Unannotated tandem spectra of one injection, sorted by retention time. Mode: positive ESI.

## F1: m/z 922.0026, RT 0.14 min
197.1248 -- 7.9
246.0692 -- 6.0
364.0664 -- 5.5
386.0428 -- 21.3
463.9186 -- 6.1
478.9702 -- 6.9
500.9519 -- 9.7
530.9059 -- 7.2
553.1870 -- 7.2
594.8929 -- 10.2
601.0739 -- 6.8
611.8622 -- 5.4
622.0292 -- 7.9
630.6796 -- 5.8
705.9678 -- 17.7
822.8005 -- 5.4
922.0127 -- 100.0

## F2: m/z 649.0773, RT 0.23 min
97.0302 -- 8.6
97.0592 -- 7.6
113.0352 -- 7.0
115.0375 -- 6.2
128.0648 -- 4.8
148.0391 -- 5.6
152.0567 -- 6.7
195.0010 -- 4.9
213.0184 -- 100.0
227.0592 -- 13.3
228.0676 -- 4.9
307.0339 -- 5.4
325.0436 -- 13.7
339.0365 -- 5.2
347.0272 -- 7.8
351.0049 -- 4.9
433.0092 -- 5.3
484.7324 -- 5.1

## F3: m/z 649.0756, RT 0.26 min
98.9828 -- 5.1
114.0375 -- 8.2
139.0534 -- 8.5
152.0538 -- 6.5
165.0253 -- 5.6
207.0794 -- 5.5
213.0151 -- 100.0
214.0107 -- 5.5
227.0601 -- 14.6
228.0612 -- 5.8
325.0517 -- 8.3
329.0157 -- 11.3
372.8756 -- 4.5
416.8939 -- 5.9
429.1180 -- 4.7
461.0350 -- 5.1
466.3557 -- 5.4
471.4396 -- 5.5

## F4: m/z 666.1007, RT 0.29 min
97.0300 -- 7.9
97.0453 -- 7.5
116.9910 -- 7.5
135.0287 -- 6.3
213.0165 -- 84.2
227.0711 -- 24.9
231.0311 -- 6.0
298.9516 -- 6.1
325.0425 -- 19.8
336.9432 -- 6.8
347.0211 -- 6.6
359.9157 -- 6.7
477.9858 -- 7.2
519.0309 -- 6.5
540.0138 -- 6.1
555.7441 -- 5.7
622.0319 -- 100.0
623.0271 -- 14.8

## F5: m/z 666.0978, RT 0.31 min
113.0399 -- 5.7
148.0383 -- 4.2
154.9636 -- 6.2
156.9998 -- 7.9
213.0143 -- 100.0
214.0137 -- 4.8
227.0640 -- 16.1
228.0662 -- 4.1
240.9052 -- 5.5
325.0341 -- 14.1
372.0999 -- 5.2
457.8905 -- 4.9
477.9897 -- 5.3
484.5844 -- 4.6
558.0197 -- 3.9
621.8759 -- 4.7
622.0212 -- 58.2
623.0197 -- 10.3

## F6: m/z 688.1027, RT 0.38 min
132.0983 -- 6.8
152.0582 -- 100.0
153.0626 -- 11.2
154.9380 -- 6.2
176.9996 -- 6.5
293.9585 -- 6.0
304.9453 -- 6.7
342.0738 -- 7.9
362.9873 -- 12.9
380.9962 -- 13.5
395.9557 -- 13.2
442.9611 -- 7.4
478.9614 -- 10.6
478.9880 -- 11.2
622.0242 -- 19.9
650.9986 -- 38.6
652.0248 -- 8.7
669.0042 -- 7.2

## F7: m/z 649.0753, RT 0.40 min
97.0280 -- 8.1
113.0351 -- 7.1
115.0408 -- 16.7
134.9862 -- 5.5
136.9955 -- 8.1
148.0425 -- 5.2
152.9954 -- 5.8
195.0094 -- 3.9
213.0161 -- 100.0
214.0167 -- 7.6
227.0679 -- 26.0
228.0649 -- 4.1
229.0660 -- 4.4
231.0309 -- 4.8
307.0341 -- 4.7
325.0442 -- 4.3
531.8902 -- 4.9
622.0389 -- 3.9

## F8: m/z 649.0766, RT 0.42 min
98.9870 -- 7.0
100.9911 -- 4.6
113.0304 -- 5.4
115.0388 -- 16.0
116.9993 -- 3.0
148.0405 -- 7.4
209.0664 -- 3.0
210.0692 -- 3.4
213.0164 -- 100.0
227.0663 -- 23.4
228.9794 -- 3.0
307.0280 -- 5.3
325.0388 -- 8.1
343.9122 -- 3.0
347.0191 -- 3.6
433.0576 -- 3.6
486.9109 -- 3.2
622.0055 -- 7.6

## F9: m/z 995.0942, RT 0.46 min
152.0534 -- 9.9
200.9897 -- 6.4
213.0161 -- 6.3
214.0148 -- 9.3
307.0267 -- 5.7
325.0358 -- 19.5
326.0457 -- 8.1
329.0129 -- 4.7
330.0223 -- 6.0
345.0446 -- 10.9
347.0263 -- 100.0
348.0313 -- 9.7
353.0084 -- 4.7
444.0367 -- 4.9
650.0792 -- 4.8
671.0637 -- 15.1
777.8847 -- 4.4
840.8400 -- 4.7

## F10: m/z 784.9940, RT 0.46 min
152.0567 -- 7.0
227.0611 -- 13.7
249.0410 -- 6.6
325.0403 -- 6.7
345.0491 -- 8.7
346.0591 -- 6.3
347.0225 -- 100.0
348.0231 -- 16.2
349.0218 -- 9.5
368.9563 -- 7.6
458.9945 -- 6.2
460.9584 -- 8.9
478.9854 -- 14.6
651.0001 -- 35.1
652.0013 -- 14.4
668.9964 -- 13.2
669.0375 -- 8.7
671.0396 -- 10.6

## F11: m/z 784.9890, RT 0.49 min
152.0583 -- 10.1
213.0185 -- 14.5
240.9582 -- 7.4
250.0497 -- 7.8
295.9380 -- 6.4
345.0407 -- 12.4
347.0232 -- 100.0
348.0305 -- 14.5
362.9008 -- 5.9
381.9435 -- 6.8
442.9533 -- 6.2
459.0406 -- 5.9
460.9621 -- 11.6
553.2064 -- 5.9
651.0055 -- 24.0
652.0018 -- 11.8
654.0867 -- 5.9
669.0137 -- 19.4

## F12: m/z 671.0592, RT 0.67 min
137.0433 -- 8.8
209.0469 -- 4.2
213.0160 -- 17.7
215.0205 -- 6.6
234.9959 -- 13.2
249.0552 -- 12.9
256.9357 -- 6.1
268.0598 -- 4.8
314.9697 -- 4.6
316.9470 -- 3.7
329.0145 -- 17.8
345.0446 -- 9.3
347.0261 -- 100.0
348.0301 -- 16.1
622.0233 -- 4.8
623.0403 -- 4.9
624.0306 -- 4.8
652.0373 -- 4.3

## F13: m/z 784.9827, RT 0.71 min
138.0534 -- 7.7
213.0211 -- 15.7
241.0203 -- 7.3
249.0437 -- 13.3
308.0313 -- 9.1
325.0331 -- 9.2
329.0100 -- 12.6
345.0425 -- 6.5
347.0251 -- 100.0
348.0215 -- 22.8
362.9893 -- 8.6
380.9993 -- 7.3
442.9711 -- 7.6
516.5250 -- 6.9
651.0035 -- 43.0
652.0165 -- 15.9
670.0334 -- 8.3
687.0259 -- 19.0

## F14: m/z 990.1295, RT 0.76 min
113.0329 -- 7.5
213.0144 -- 100.0
214.0137 -- 10.4
227.0707 -- 13.8
308.0319 -- 7.3
323.0569 -- 7.2
325.0438 -- 55.8
326.0475 -- 7.4
329.0237 -- 8.6
345.0414 -- 22.3
347.0271 -- 40.4
350.9839 -- 6.0
482.9708 -- 6.0
558.9433 -- 7.9
631.0659 -- 5.9
649.0917 -- 15.3
651.0898 -- 5.7
795.9430 -- 5.9

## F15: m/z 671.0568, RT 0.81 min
152.0565 -- 14.2
200.9863 -- 12.3
201.1300 -- 4.7
213.0177 -- 9.4
214.0272 -- 5.1
216.0240 -- 5.6
219.0119 -- 5.7
234.9918 -- 10.9
247.0706 -- 5.4
249.0480 -- 34.1
267.0609 -- 9.8
329.0066 -- 10.8
345.0426 -- 19.2
347.0257 -- 100.0
350.0366 -- 5.3
475.9397 -- 4.8
622.0400 -- 8.5
623.0379 -- 7.5

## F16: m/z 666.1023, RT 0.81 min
97.0316 -- 3.8
113.0333 -- 5.5
115.0386 -- 9.2
136.9971 -- 3.6
148.0383 -- 4.5
213.0146 -- 100.0
214.0163 -- 7.0
221.0930 -- 3.6
227.0624 -- 13.5
228.0712 -- 8.1
231.0279 -- 11.2
325.0467 -- 16.0
345.0386 -- 6.8
347.0331 -- 4.3
400.0042 -- 3.7
466.9576 -- 3.7
622.0280 -- 28.0
623.0258 -- 8.5

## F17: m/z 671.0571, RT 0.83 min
97.0260 -- 5.7
136.0553 -- 6.0
152.0520 -- 19.5
213.0204 -- 18.0
213.9428 -- 5.6
234.9937 -- 20.7
235.0337 -- 5.9
249.0478 -- 33.6
329.0158 -- 11.8
329.1528 -- 5.7
345.0431 -- 10.0
346.9676 -- 6.8
347.0249 -- 100.0
348.0330 -- 13.0
368.9973 -- 5.6
441.0364 -- 6.9
482.8361 -- 6.5
651.0112 -- 11.2

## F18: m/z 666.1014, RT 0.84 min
98.9873 -- 4.0
115.0377 -- 10.4
191.0451 -- 4.1
207.0789 -- 4.3
209.0641 -- 5.6
213.0138 -- 100.0
214.0161 -- 8.1
227.0650 -- 16.0
228.0609 -- 5.7
307.0291 -- 4.7
325.0406 -- 19.2
326.0484 -- 8.7
345.0626 -- 5.6
476.0183 -- 3.6
535.8894 -- 3.6
622.0219 -- 32.9
623.0335 -- 3.5
645.9242 -- 3.9

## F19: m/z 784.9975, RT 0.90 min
209.0537 -- 5.9
213.0139 -- 7.1
250.0455 -- 6.1
280.9961 -- 6.0
329.0201 -- 9.5
345.0444 -- 17.3
345.8951 -- 5.8
346.0472 -- 6.8
347.0229 -- 100.0
348.0551 -- 5.5
349.0200 -- 7.0
460.9628 -- 13.0
552.9647 -- 5.4
651.0138 -- 17.7
669.0187 -- 25.8
670.0198 -- 6.4
687.0175 -- 10.6
703.9759 -- 5.5

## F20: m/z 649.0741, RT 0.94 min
97.0342 -- 3.5
98.9842 -- 16.1
113.0320 -- 12.3
115.0394 -- 8.8
116.0415 -- 5.0
134.9824 -- 2.6
136.9972 -- 3.8
148.0411 -- 3.2
164.9915 -- 3.7
167.0125 -- 4.0
195.0053 -- 3.4
207.0774 -- 2.9
213.0161 -- 100.0
214.0159 -- 14.2
227.0656 -- 28.8
348.0352 -- 2.8
517.6914 -- 2.6
622.0170 -- 3.9

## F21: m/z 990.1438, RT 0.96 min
152.0590 -- 5.7
204.0362 -- 8.0
213.0161 -- 100.0
227.0718 -- 9.3
231.0334 -- 6.1
307.0183 -- 9.0
325.0446 -- 56.0
327.0551 -- 6.2
338.0988 -- 7.4
345.0429 -- 23.6
347.0273 -- 33.5
349.0366 -- 6.1
439.8024 -- 7.4
538.0692 -- 5.8
560.7916 -- 6.1
633.0762 -- 9.1
649.0874 -- 19.4
695.0336 -- 6.0

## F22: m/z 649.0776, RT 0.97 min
97.0279 -- 2.4
98.9833 -- 13.8
113.0331 -- 7.2
115.0395 -- 8.7
136.9976 -- 6.8
164.9918 -- 4.0
173.0255 -- 2.9
176.9942 -- 4.8
191.0445 -- 3.3
195.0056 -- 7.7
207.0743 -- 2.4
213.0165 -- 100.0
227.0715 -- 12.4
228.0642 -- 4.4
231.0273 -- 5.6
307.0402 -- 4.4
325.0401 -- 3.5
369.9971 -- 2.6

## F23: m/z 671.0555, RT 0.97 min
152.0592 -- 8.7
162.0869 -- 6.6
186.9760 -- 7.7
191.0314 -- 6.0
200.9985 -- 13.9
213.0379 -- 6.3
234.9971 -- 16.2
249.0456 -- 23.1
251.0551 -- 7.0
308.0308 -- 6.3
329.0121 -- 22.3
340.8961 -- 7.5
345.0435 -- 11.2
347.0258 -- 100.0
348.0111 -- 7.4
348.0338 -- 10.9
557.0880 -- 6.5
623.0103 -- 9.0

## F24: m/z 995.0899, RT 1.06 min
229.0384 -- 6.9
249.0573 -- 5.4
250.1098 -- 6.0
311.1881 -- 4.4
324.1249 -- 4.1
325.0548 -- 15.0
326.0483 -- 7.1
329.0108 -- 7.7
345.0461 -- 18.1
346.0572 -- 5.6
347.0264 -- 100.0
436.0971 -- 4.5
451.0894 -- 4.5
653.0279 -- 4.8
669.1599 -- 4.9
671.0594 -- 14.4
706.9929 -- 4.5
923.0084 -- 4.8

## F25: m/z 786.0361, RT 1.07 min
213.0125 -- 8.6
291.0974 -- 5.0
326.0389 -- 5.0
345.0479 -- 14.4
347.0216 -- 100.0
347.9785 -- 6.4
348.0297 -- 24.6
349.0385 -- 6.9
350.9981 -- 7.7
369.0100 -- 8.6
373.9716 -- 5.5
408.9485 -- 6.1
461.9720 -- 8.2
637.1716 -- 5.5
650.9951 -- 7.6
652.0048 -- 8.1
687.0350 -- 8.7
693.0164 -- 7.2

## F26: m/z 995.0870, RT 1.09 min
114.0351 -- 6.3
213.0185 -- 15.8
215.0243 -- 5.6
234.9983 -- 5.3
249.0478 -- 10.3
250.1350 -- 5.2
345.0482 -- 11.8
346.9549 -- 5.1
347.0226 -- 100.0
348.0324 -- 15.7
349.0351 -- 9.3
402.0118 -- 6.4
571.9354 -- 5.9
659.4435 -- 5.9
671.0219 -- 5.4
671.0694 -- 8.1
701.9679 -- 5.7
733.8829 -- 5.6

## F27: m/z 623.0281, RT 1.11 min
289.9439 -- 7.3
291.9365 -- 7.4
311.9439 -- 5.9
329.9554 -- 5.4
331.9534 -- 15.4
351.9602 -- 7.6
353.9548 -- 5.9
393.9702 -- 27.8
413.9800 -- 14.1
415.9736 -- 10.9
455.9879 -- 13.9
475.9941 -- 24.2
477.9914 -- 42.7
540.0054 -- 94.1
541.0111 -- 13.1
558.0170 -- 29.0
559.0094 -- 6.0
623.0314 -- 100.0

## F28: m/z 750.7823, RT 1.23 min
122.9241 -- 47.3
124.9226 -- 6.9
174.9362 -- 11.1
190.9113 -- 31.8
206.8844 -- 7.6
226.9505 -- 7.5
242.9244 -- 54.2
258.8990 -- 100.0
260.8984 -- 14.4
274.8723 -- 26.9
276.8740 -- 8.7
326.8845 -- 13.3
378.8999 -- 7.5
394.8728 -- 17.1
410.8520 -- 7.9
446.8911 -- 6.3
462.8637 -- 8.0
478.8317 -- 5.9

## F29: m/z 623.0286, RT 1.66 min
241.0811 -- 5.7
259.0914 -- 7.5
289.9435 -- 5.6
290.9300 -- 3.9
331.9535 -- 7.2
351.9602 -- 7.5
373.9609 -- 3.3
393.9714 -- 16.0
413.9759 -- 8.8
415.9715 -- 10.9
455.9873 -- 14.6
457.9818 -- 4.3
475.9932 -- 16.7
477.9869 -- 26.0
540.0052 -- 67.3
541.0107 -- 8.7
558.0144 -- 22.1
623.0319 -- 100.0

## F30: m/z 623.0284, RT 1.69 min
287.9495 -- 4.9
289.9419 -- 7.4
329.9557 -- 4.1
331.9523 -- 8.9
349.9645 -- 4.4
351.9615 -- 7.3
393.9701 -- 21.0
413.9768 -- 14.1
415.9727 -- 13.8
455.9865 -- 19.6
457.9791 -- 7.8
475.9945 -- 20.5
477.9904 -- 31.9
540.0059 -- 82.8
541.0084 -- 7.9
558.0176 -- 32.0
559.0234 -- 4.0
623.0319 -- 100.0

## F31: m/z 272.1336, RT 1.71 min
98.0581 -- 5.3
110.0590 -- 3.6
110.0735 -- 3.1
125.0696 -- 23.4
141.1047 -- 4.8
152.0802 -- 6.2
153.0652 -- 96.5
154.0694 -- 6.3
157.0579 -- 3.2
167.0841 -- 4.4
195.0756 -- 100.0
196.0806 -- 16.0
212.0989 -- 3.1
213.0860 -- 85.3
214.0900 -- 7.4
227.1037 -- 3.0
255.1079 -- 7.7
272.1351 -- 27.0

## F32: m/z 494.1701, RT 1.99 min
126.0541 -- 11.6
129.0665 -- 14.3
144.0627 -- 12.4
154.0487 -- 17.7
157.0607 -- 27.5
158.0464 -- 10.3
163.0684 -- 36.9
171.0778 -- 31.3
175.0708 -- 47.2
187.0688 -- 27.6
189.0849 -- 100.0
203.0666 -- 37.5
217.0798 -- 22.6
227.0640 -- 13.9
260.0900 -- 24.7
278.0987 -- 30.3
296.0878 -- 9.3
389.1296 -- 9.5

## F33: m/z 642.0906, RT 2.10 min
201.9551 -- 9.1
247.9618 -- 13.7
249.9765 -- 14.0
250.9804 -- 7.4
265.9746 -- 10.3
267.9883 -- 58.8
268.9925 -- 12.1
285.9961 -- 5.8
318.0026 -- 14.3
323.9782 -- 66.2
324.9806 -- 11.1
325.9905 -- 20.3
336.0137 -- 100.0
337.0151 -- 15.5
341.9880 -- 6.7
357.9818 -- 20.9
429.0301 -- 6.0
446.0313 -- 20.8

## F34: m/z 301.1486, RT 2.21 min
125.0703 -- 5.7
127.0867 -- 100.0
130.0886 -- 8.0
135.0039 -- 6.3
141.1030 -- 24.3
147.0718 -- 10.7
155.0804 -- 74.6
169.0038 -- 8.7
169.1002 -- 14.3
181.0560 -- 6.1
187.1041 -- 6.2
205.1192 -- 6.3
226.1163 -- 13.7
239.1007 -- 6.9
240.1487 -- 8.1
244.1281 -- 24.1
245.1241 -- 7.7
276.1234 -- 8.3

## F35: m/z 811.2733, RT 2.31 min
127.0413 -- 20.0
145.0484 -- 76.3
148.0602 -- 79.3
163.0596 -- 33.8
195.0802 -- 10.6
213.0855 -- 10.4
231.0972 -- 22.8
241.0797 -- 47.4
259.0922 -- 48.2
260.0917 -- 9.4
325.1111 -- 36.8
352.1220 -- 9.3
353.0884 -- 7.1
388.1321 -- 55.5
389.1378 -- 12.1
406.1427 -- 100.0
407.1510 -- 21.6
428.1271 -- 12.8

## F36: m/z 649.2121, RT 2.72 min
97.0317 -- 6.8
109.0298 -- 7.8
112.0509 -- 17.1
127.0390 -- 49.0
129.1032 -- 6.2
145.0503 -- 100.0
163.0584 -- 29.3
210.1314 -- 6.2
227.0717 -- 7.3
233.9800 -- 10.5
291.1501 -- 6.5
310.1749 -- 7.8
325.1195 -- 7.5
326.1172 -- 6.1
346.0817 -- 6.2
347.7550 -- 6.4
436.1540 -- 5.8
596.6873 -- 6.5

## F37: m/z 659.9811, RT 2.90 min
97.0285 -- 21.6
101.1186 -- 7.2
109.0267 -- 10.5
127.0405 -- 22.5
145.0481 -- 100.0
163.0602 -- 57.0
180.0874 -- 15.2
191.0689 -- 6.5
263.0609 -- 15.7
276.1337 -- 6.8
325.1144 -- 35.1
326.1127 -- 18.3
354.9825 -- 6.3
363.1835 -- 6.2
418.1422 -- 7.2
475.2644 -- 6.2
495.7513 -- 6.3
596.6639 -- 7.4

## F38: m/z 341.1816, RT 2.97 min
109.0669 -- 10.3
110.0669 -- 8.1
127.0572 -- 9.5
129.0992 -- 10.8
130.0471 -- 10.3
132.0531 -- 8.3
142.0826 -- 9.7
147.0749 -- 43.3
159.0802 -- 8.7
163.0750 -- 8.4
167.1169 -- 14.7
201.1205 -- 9.9
231.0967 -- 9.1
244.1295 -- 100.0
256.0953 -- 10.5
272.1183 -- 8.3
306.0949 -- 12.3
341.1830 -- 35.8

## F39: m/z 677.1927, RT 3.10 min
145.0489 -- 34.1
163.0592 -- 23.4
263.0608 -- 15.0
272.0627 -- 17.6
325.1154 -- 43.5
326.1288 -- 11.4
344.0894 -- 24.9
353.0946 -- 25.7
425.1155 -- 50.6
434.1109 -- 29.7
487.1549 -- 12.6
506.1323 -- 17.9
515.1409 -- 24.9
516.1446 -- 12.5
587.1547 -- 17.5
596.1592 -- 12.0
596.1879 -- 13.2
677.1891 -- 100.0

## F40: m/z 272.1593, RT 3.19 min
110.0697 -- 26.9
116.0668 -- 23.0
122.0622 -- 10.6
138.0795 -- 8.9
142.0848 -- 12.3
143.1151 -- 8.6
144.0639 -- 100.0
155.0837 -- 9.4
165.0829 -- 10.8
165.1049 -- 12.7
166.9445 -- 12.7
178.0913 -- 8.9
193.0671 -- 8.6
209.1291 -- 9.1
211.1069 -- 67.9
212.1099 -- 9.9
238.0746 -- 9.1
264.0595 -- 9.6

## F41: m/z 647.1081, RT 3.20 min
95.0231 -- 3.2
97.0297 -- 3.3
98.0295 -- 2.3
111.9789 -- 2.6
112.0499 -- 100.0
113.0519 -- 2.5
127.0405 -- 4.2
145.0482 -- 29.8
146.0515 -- 3.5
163.0575 -- 11.0
164.0664 -- 2.3
188.0716 -- 2.2
188.8658 -- 2.8
209.0975 -- 2.3
213.0170 -- 3.5
312.1615 -- 2.2
324.0597 -- 8.5
325.1116 -- 11.5

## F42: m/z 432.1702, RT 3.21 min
102.0569 -- 3.0
112.0847 -- 4.5
116.0119 -- 3.0
127.0490 -- 3.7
143.0833 -- 4.0
145.0602 -- 10.4
155.0793 -- 3.1
157.0999 -- 3.3
171.0758 -- 3.0
173.0541 -- 18.4
189.0861 -- 100.0
190.0853 -- 5.4
214.1079 -- 3.5
216.1086 -- 3.0
224.0759 -- 2.9
231.0907 -- 4.4
300.0947 -- 3.0
369.1882 -- 4.6

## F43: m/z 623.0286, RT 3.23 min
287.9483 -- 3.8
289.9431 -- 4.8
291.9376 -- 4.2
331.9547 -- 7.6
351.9594 -- 6.9
353.9563 -- 4.4
373.9657 -- 4.0
393.9690 -- 19.3
413.9762 -- 12.7
415.9733 -- 11.8
455.9885 -- 16.2
475.9937 -- 15.6
477.9895 -- 31.1
478.9880 -- 3.8
540.0059 -- 79.4
541.0071 -- 10.5
558.0179 -- 24.3
623.0320 -- 100.0

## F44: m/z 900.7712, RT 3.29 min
112.0494 -- 44.8
145.0500 -- 7.2
163.0588 -- 19.7
289.0835 -- 9.5
324.0597 -- 99.3
324.1126 -- 5.7
325.0637 -- 10.3
325.1153 -- 100.0
326.0645 -- 5.8
326.1156 -- 24.8
376.0655 -- 5.9
487.1618 -- 31.3
488.1656 -- 9.0
489.1661 -- 5.5
605.3432 -- 4.7
647.1259 -- 11.6
649.2206 -- 9.0
650.2128 -- 6.8

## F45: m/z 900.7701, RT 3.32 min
112.0488 -- 42.4
112.0748 -- 7.2
113.0545 -- 9.0
145.0489 -- 10.7
163.0595 -- 24.5
226.0837 -- 9.9
271.0893 -- 6.3
289.0854 -- 6.8
324.0580 -- 90.8
325.0547 -- 11.4
325.1112 -- 100.0
326.1177 -- 13.8
487.1672 -- 61.6
575.0118 -- 6.9
648.1600 -- 6.7
649.2285 -- 7.7
698.0361 -- 6.6
811.2529 -- 8.6

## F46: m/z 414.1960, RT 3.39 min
117.9806 -- 8.4
127.0872 -- 32.1
143.0843 -- 11.2
147.0761 -- 44.9
155.0781 -- 18.5
156.0823 -- 8.4
167.0493 -- 8.5
169.0913 -- 18.9
171.0743 -- 18.4
189.0850 -- 9.1
198.1222 -- 10.6
206.1088 -- 8.5
224.9856 -- 9.5
244.1283 -- 100.0
245.1256 -- 13.2
284.1275 -- 15.0
286.1329 -- 8.7
301.1456 -- 17.0

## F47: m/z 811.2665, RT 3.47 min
97.0307 -- 4.6
109.0254 -- 4.2
127.0379 -- 27.9
145.0502 -- 100.0
146.0532 -- 10.3
147.0496 -- 2.2
163.0590 -- 66.8
164.0661 -- 4.0
181.0699 -- 4.2
187.0588 -- 2.4
226.1614 -- 2.4
253.0746 -- 2.3
259.0836 -- 2.2
289.0969 -- 3.0
290.0958 -- 4.7
325.1124 -- 57.5
326.1158 -- 4.2
761.2351 -- 2.2

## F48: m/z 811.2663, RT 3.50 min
97.0298 -- 6.7
115.0346 -- 2.3
127.0394 -- 16.9
145.0493 -- 100.0
146.0565 -- 4.2
163.0600 -- 77.9
164.0659 -- 2.2
181.0692 -- 2.3
253.0654 -- 2.2
289.0927 -- 11.4
290.1002 -- 2.8
325.1144 -- 55.5
326.1179 -- 7.2

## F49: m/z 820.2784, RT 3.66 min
127.0382 -- 2.4
145.0483 -- 34.5
146.0508 -- 3.7
163.0587 -- 41.0
164.0655 -- 4.2
181.0702 -- 2.3
182.0788 -- 2.1
203.1341 -- 2.5
289.0894 -- 8.1
325.1124 -- 100.0
326.1158 -- 13.6
327.1117 -- 3.9
487.1634 -- 15.4
488.1678 -- 3.8
622.0265 -- 2.3
649.2292 -- 4.5

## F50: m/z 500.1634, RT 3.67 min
128.0679 -- 6.0
152.0577 -- 3.6
162.0876 -- 6.9
177.1060 -- 3.6
220.0950 -- 4.3
221.0869 -- 5.7
258.1368 -- 6.7
259.1523 -- 4.9
266.1237 -- 3.3
285.0866 -- 3.4
286.0992 -- 3.6
320.1556 -- 11.2
321.1662 -- 4.2
322.1673 -- 3.3
348.1552 -- 100.0
349.1546 -- 12.0
366.1647 -- 8.8
464.1391 -- 4.6

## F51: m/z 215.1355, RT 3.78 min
96.0459 -- 6.9
114.0512 -- 9.6
124.0770 -- 7.3
124.1056 -- 5.1
125.0662 -- 5.8
127.0867 -- 8.2
129.0933 -- 10.1
129.1076 -- 15.8
136.0903 -- 7.1
148.9701 -- 5.3
152.0826 -- 6.7
172.9494 -- 5.6
175.1165 -- 6.8
178.9338 -- 6.4
187.1315 -- 7.2
197.1275 -- 17.8
202.9542 -- 6.0
215.1394 -- 100.0

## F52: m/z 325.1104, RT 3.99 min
97.0269 -- 8.0
112.0479 -- 13.9
112.0749 -- 7.0
113.0344 -- 6.5
123.0320 -- 7.1
127.0842 -- 10.8
136.0374 -- 21.3
137.0426 -- 6.9
142.0518 -- 6.8
164.9974 -- 7.3
165.1055 -- 10.8
166.0520 -- 8.5
179.0463 -- 100.0
185.0150 -- 6.7
211.1083 -- 21.8
227.0650 -- 37.5
242.1332 -- 6.6
288.1575 -- 7.8

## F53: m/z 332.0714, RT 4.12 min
95.0516 -- 12.2
105.0367 -- 13.0
124.0767 -- 8.0
125.0462 -- 80.3
127.0398 -- 17.2
136.0759 -- 100.0
149.0555 -- 17.4
152.0707 -- 19.0
170.0777 -- 12.7
180.0633 -- 42.1
198.0744 -- 27.4
202.0849 -- 11.8
216.0868 -- 9.4
225.1227 -- 11.4
232.0365 -- 8.4
250.0508 -- 8.2
296.0468 -- 8.6
314.0647 -- 10.9

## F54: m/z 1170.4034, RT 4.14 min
127.0376 -- 8.8
145.0521 -- 9.0
146.0517 -- 2.6
163.0592 -- 21.2
175.1851 -- 2.5
289.0905 -- 8.9
325.1155 -- 100.0
326.1135 -- 14.4
327.1216 -- 3.8
332.0804 -- 3.0
343.1216 -- 2.7
451.1475 -- 2.7
487.1649 -- 16.8
488.1619 -- 2.7
489.1773 -- 5.5
649.2122 -- 5.0
649.2542 -- 3.2
811.2859 -- 3.1

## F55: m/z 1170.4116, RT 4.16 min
145.0492 -- 18.8
152.0580 -- 2.2
163.0588 -- 22.7
164.0636 -- 4.1
289.0925 -- 4.4
325.1125 -- 100.0
326.1162 -- 10.8
327.1108 -- 2.2
451.1533 -- 2.3
487.1640 -- 15.1
488.1604 -- 3.6
649.2233 -- 6.8
811.2787 -- 2.1

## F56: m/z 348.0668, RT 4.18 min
98.9826 -- 13.0
106.0640 -- 19.1
107.0457 -- 9.8
120.0444 -- 11.3
122.0607 -- 14.1
125.0469 -- 30.2
134.0599 -- 15.5
135.0294 -- 10.8
142.0885 -- 14.0
150.0524 -- 32.6
152.0560 -- 100.0
153.0372 -- 10.3
153.0622 -- 11.0
168.0637 -- 32.3
178.0482 -- 9.2
196.0591 -- 64.1
197.0759 -- 9.2
214.0684 -- 18.4

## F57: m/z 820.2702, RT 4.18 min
127.0400 -- 4.5
145.0484 -- 38.5
147.0555 -- 2.2
163.0579 -- 30.4
164.0603 -- 4.5
307.1022 -- 3.3
325.1113 -- 100.0
326.1146 -- 13.5
487.1642 -- 15.4
488.1714 -- 3.4
649.2155 -- 4.0
811.2668 -- 3.2

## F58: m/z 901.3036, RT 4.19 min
127.0374 -- 9.3
145.0487 -- 13.9
146.0517 -- 5.4
163.0580 -- 45.1
164.0665 -- 7.1
262.1383 -- 2.9
289.0931 -- 16.3
325.1125 -- 100.0
326.1147 -- 11.6
327.1113 -- 7.1
376.0452 -- 3.2
451.1375 -- 3.2
487.1651 -- 28.7
488.1705 -- 7.2
630.0653 -- 3.3
649.2172 -- 16.7
650.2168 -- 4.0
811.2721 -- 3.6

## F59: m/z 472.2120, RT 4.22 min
95.0579 -- 8.4
115.0840 -- 10.0
129.0630 -- 10.6
148.0577 -- 19.4
152.0831 -- 7.3
159.0815 -- 7.0
181.0976 -- 6.9
188.0798 -- 10.2
205.0802 -- 13.9
226.1169 -- 8.1
240.1399 -- 9.0
251.1127 -- 9.0
260.1184 -- 7.0
268.1354 -- 18.7
280.1403 -- 9.8
343.1689 -- 48.3
344.1706 -- 15.5
472.2163 -- 100.0

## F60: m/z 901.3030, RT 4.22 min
109.0286 -- 3.5
127.0408 -- 5.2
145.0237 -- 2.6
145.0489 -- 21.7
163.0582 -- 40.7
164.0663 -- 3.6
227.0690 -- 3.3
289.0941 -- 5.7
325.1128 -- 100.0
326.1171 -- 24.0
327.1176 -- 2.5
487.1646 -- 15.6
488.1658 -- 5.5
489.1716 -- 2.5
649.2256 -- 5.4
651.2311 -- 2.5
720.1692 -- 2.5
811.2619 -- 3.2

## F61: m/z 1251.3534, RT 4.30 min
145.0501 -- 7.9
163.0603 -- 14.0
289.0858 -- 2.6
325.1127 -- 100.0
326.1189 -- 12.6
343.1216 -- 2.1
451.1486 -- 3.2
487.1645 -- 27.9
488.1672 -- 5.2
649.2145 -- 6.8
650.2178 -- 3.7
811.2610 -- 3.0

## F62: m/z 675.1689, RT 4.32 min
98.9839 -- 16.7
127.0379 -- 13.6
145.0490 -- 62.2
146.0514 -- 9.9
163.0588 -- 58.6
196.9621 -- 18.2
225.0152 -- 6.0
261.0370 -- 27.1
289.0906 -- 13.3
312.0511 -- 4.5
325.1120 -- 100.0
326.1163 -- 6.2
327.1186 -- 7.7
382.9418 -- 8.4
399.0097 -- 6.1
400.9553 -- 5.9
487.1792 -- 6.6
578.7111 -- 6.6

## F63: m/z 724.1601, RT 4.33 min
97.0285 -- 5.6
98.9837 -- 21.1
127.0359 -- 6.1
145.0495 -- 30.8
163.0599 -- 25.0
196.9599 -- 29.8
225.0153 -- 10.3
261.0399 -- 20.3
270.9261 -- 7.0
289.0877 -- 16.4
325.1133 -- 100.0
326.1155 -- 23.0
327.1185 -- 7.5
332.8815 -- 10.0
350.8964 -- 52.3
430.8619 -- 44.5
448.8694 -- 11.0
487.1653 -- 25.6

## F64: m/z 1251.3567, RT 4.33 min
145.0510 -- 6.6
163.0574 -- 10.3
196.9616 -- 2.3
289.0904 -- 8.7
325.1129 -- 100.0
326.1133 -- 12.1
327.1203 -- 3.3
487.1642 -- 18.8
488.1668 -- 8.3
649.2209 -- 8.0

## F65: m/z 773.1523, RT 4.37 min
98.9827 -- 24.5
145.0479 -- 17.5
163.0622 -- 31.8
196.9606 -- 50.3
261.0318 -- 22.3
289.0908 -- 7.8
290.0947 -- 4.1
325.1132 -- 100.0
326.1161 -- 10.3
350.8975 -- 5.8
399.0110 -- 6.6
400.9487 -- 3.8
428.7196 -- 4.3
452.1490 -- 4.4
478.9788 -- 18.5
487.1646 -- 24.4
488.1864 -- 4.7
649.2197 -- 6.0

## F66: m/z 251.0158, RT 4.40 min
110.0340 -- 14.2
111.0362 -- 2.7
136.0114 -- 11.4
153.0399 -- 100.0
153.1005 -- 2.0
154.0254 -- 28.9
156.0286 -- 2.6
156.0661 -- 2.6
158.0818 -- 2.2
186.0812 -- 2.7
190.9474 -- 2.1
204.0894 -- 4.5

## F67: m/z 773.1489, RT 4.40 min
98.9844 -- 13.4
145.0475 -- 18.2
163.0612 -- 16.4
196.9599 -- 45.3
225.0208 -- 5.6
261.0354 -- 14.9
262.0417 -- 6.4
279.0425 -- 3.8
289.0981 -- 6.0
325.1120 -- 100.0
326.1180 -- 15.3
327.1226 -- 5.2
399.0137 -- 3.5
451.1381 -- 2.9
478.9780 -- 5.7
487.1661 -- 13.9
488.1622 -- 4.0
649.2199 -- 6.5

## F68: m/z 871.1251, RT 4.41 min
98.9861 -- 17.9
145.0498 -- 8.4
163.0591 -- 22.1
196.9608 -- 97.3
261.0363 -- 29.2
289.0911 -- 3.7
294.9346 -- 13.3
307.1044 -- 3.9
325.1136 -- 100.0
326.1162 -- 22.0
423.0976 -- 5.4
478.9656 -- 5.7
487.1685 -- 29.0
488.1757 -- 10.9
649.2180 -- 28.7
650.2174 -- 5.8
811.2711 -- 9.0
812.2693 -- 3.7

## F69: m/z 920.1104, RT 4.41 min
98.9821 -- 14.0
145.0534 -- 9.7
196.9599 -- 100.0
261.0353 -- 47.1
289.0932 -- 7.5
294.9370 -- 13.9
325.1122 -- 84.9
326.1133 -- 19.1
350.8943 -- 13.8
430.8567 -- 21.2
487.1653 -- 67.1
488.1661 -- 15.6
489.1711 -- 8.9
528.8419 -- 9.5
649.2195 -- 22.5
650.2204 -- 7.2
811.2648 -- 16.4
812.2795 -- 5.9

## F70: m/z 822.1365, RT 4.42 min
98.9840 -- 22.5
145.0491 -- 16.5
163.0616 -- 14.6
196.9591 -- 56.1
225.0139 -- 4.4
261.0389 -- 21.0
289.0916 -- 9.1
325.1132 -- 100.0
326.1154 -- 14.5
332.8909 -- 3.7
350.8989 -- 21.6
430.8641 -- 37.7
448.8733 -- 4.9
487.1689 -- 20.0
488.1676 -- 5.1
528.8368 -- 5.5
649.2267 -- 13.0
650.2294 -- 3.6

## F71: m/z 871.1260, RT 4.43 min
98.9861 -- 7.3
145.0469 -- 9.5
163.0586 -- 17.1
196.9608 -- 100.0
198.9672 -- 5.2
225.0134 -- 12.7
261.0365 -- 33.3
289.0929 -- 5.1
294.9355 -- 4.9
325.1125 -- 97.1
326.1110 -- 19.7
478.9808 -- 4.5
487.1660 -- 40.4
488.1713 -- 10.5
489.1708 -- 5.7
649.2181 -- 26.5
811.2644 -- 8.9
812.2720 -- 5.9

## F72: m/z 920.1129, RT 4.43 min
98.9839 -- 12.0
145.0481 -- 5.9
163.0579 -- 8.0
196.9601 -- 100.0
261.0357 -- 21.0
294.9364 -- 11.3
325.1122 -- 63.0
326.1101 -- 11.4
350.8987 -- 4.8
359.0174 -- 5.0
430.8623 -- 16.7
469.1499 -- 3.9
487.1666 -- 47.8
488.1742 -- 5.5
528.8318 -- 8.0
649.2171 -- 26.9
650.2255 -- 7.9
811.2758 -- 16.7

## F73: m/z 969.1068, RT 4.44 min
98.9832 -- 9.6
145.0529 -- 6.2
163.0570 -- 7.2
196.9607 -- 96.1
225.0136 -- 7.2
261.0333 -- 46.9
294.9314 -- 13.9
325.1134 -- 100.0
326.1122 -- 14.5
423.0931 -- 11.7
487.1686 -- 45.5
488.1602 -- 9.1
649.2201 -- 25.1
650.2218 -- 10.3
666.1649 -- 7.1
675.1672 -- 11.1
811.2624 -- 16.0
812.2894 -- 6.6

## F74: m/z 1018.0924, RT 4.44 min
163.0595 -- 10.4
196.9610 -- 100.0
261.0346 -- 25.5
294.9382 -- 18.2
325.1139 -- 36.8
326.1137 -- 9.7
392.9101 -- 6.7
423.1006 -- 11.4
430.8603 -- 7.1
487.1634 -- 26.9
488.1688 -- 6.9
528.8412 -- 13.9
649.2294 -- 19.6
650.2170 -- 6.9
675.1775 -- 5.8
811.2730 -- 18.7
973.3311 -- 11.7
974.3504 -- 5.6

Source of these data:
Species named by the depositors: Colostethus panamansis
Mass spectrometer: maXis
Medium: R2A broth
Setting: ventral skin
Extract: ethyl acetate
Project: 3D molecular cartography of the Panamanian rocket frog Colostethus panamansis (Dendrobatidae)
